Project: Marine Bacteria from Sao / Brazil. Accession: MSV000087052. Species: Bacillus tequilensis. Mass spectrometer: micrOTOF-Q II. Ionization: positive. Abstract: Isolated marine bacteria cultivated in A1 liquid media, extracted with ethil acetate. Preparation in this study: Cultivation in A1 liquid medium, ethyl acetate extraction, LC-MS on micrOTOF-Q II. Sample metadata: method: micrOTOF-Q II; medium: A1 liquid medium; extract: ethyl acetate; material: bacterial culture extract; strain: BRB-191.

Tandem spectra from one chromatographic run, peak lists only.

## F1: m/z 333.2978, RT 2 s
294.873;999,
91.047;942,
107.094;829,
142.023;811,
313.105;773,
274.078;698,
134.072;679,
149.989;659,
301.215;603,
291.049;565,
291.167;565,
248.919;547,
151.115;509,
315.218;339

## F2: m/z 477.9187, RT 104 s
378.928;999,
472.929;501,
342.933;351,
396.934;351,
360.907;348,
404.912;284,
324.901;276,
363.003;257,
456.954;253,
385.967;233,
379.913;217,
156.964;213,
340.130;194,
361.903;190

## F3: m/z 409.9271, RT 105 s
292.929;999,
386.927;549,
364.911;529,
309.942;519,
404.919;460,
255.875;440,
318.064;430,
309.120;420,
315.937;410,
274.084;390,
350.926;390,
385.075;350,
388.943;330,
315.018;320

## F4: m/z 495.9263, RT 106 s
378.920;999,
454.897;501,
401.942;359,
472.918;311,
334.898;264,
495.930;238,
266.962;221,
318.874;208,
436.877;195,
271.975;190,
410.049;190,
305.872;182,
394.921;177,
461.139;177

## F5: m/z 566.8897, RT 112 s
362.926;999,
294.945;815,
430.935;379,
90.975;227,
116.989;181,
292.924;174,
316.853;152,
431.902;149,
416.879;142,
294.711;120,
296.018;110,
233.793;106,
499.897;89,
417.019;85

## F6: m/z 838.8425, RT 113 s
430.910;999,
498.907;549,
566.891;386,
636.882;213,
362.942;195,
288.931;191,
579.916;177,
635.894;177,
567.078;168,
366.382;132,
702.874;132,
778.795;127,
432.943;123,
294.050;109

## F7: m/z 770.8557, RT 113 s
430.911;999,
362.925;959,
498.911;783,
294.942;356,
566.893;349,
110.059;261,
499.901;193,
158.958;183,
431.920;141,
708.847;128,
432.913;120,
418.985;100,
364.932;98,
305.909;95

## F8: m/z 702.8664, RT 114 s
362.933;999,
430.927;455,
498.893;446,
294.944;428,
538.992;303,
500.896;236,
434.943;227,
634.813;205,
451.951;196,
382.993;192,
448.844;187,
356.892;165,
364.005;165,
436.295;165

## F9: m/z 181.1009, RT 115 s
110.058;999,
81.038;231,
92.047;178,
108.099;153,
93.059;124,
109.995;78

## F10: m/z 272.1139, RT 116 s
110.061;999,
270.090;408,
254.107;246,
93.051;69,
235.150;48

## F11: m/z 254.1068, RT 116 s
110.059;999,
93.055;180,
92.048;147,
111.057;83,
96.041;52

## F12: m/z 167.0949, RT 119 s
122.068;999,
94.064;529,
106.073;437,
147.090;377,
108.039;357,
124.040;304,
134.064;278,
150.086;278,
123.083;271,
118.072;251,
96.052;245,
109.090;238,
97.047;179,
151.113;179
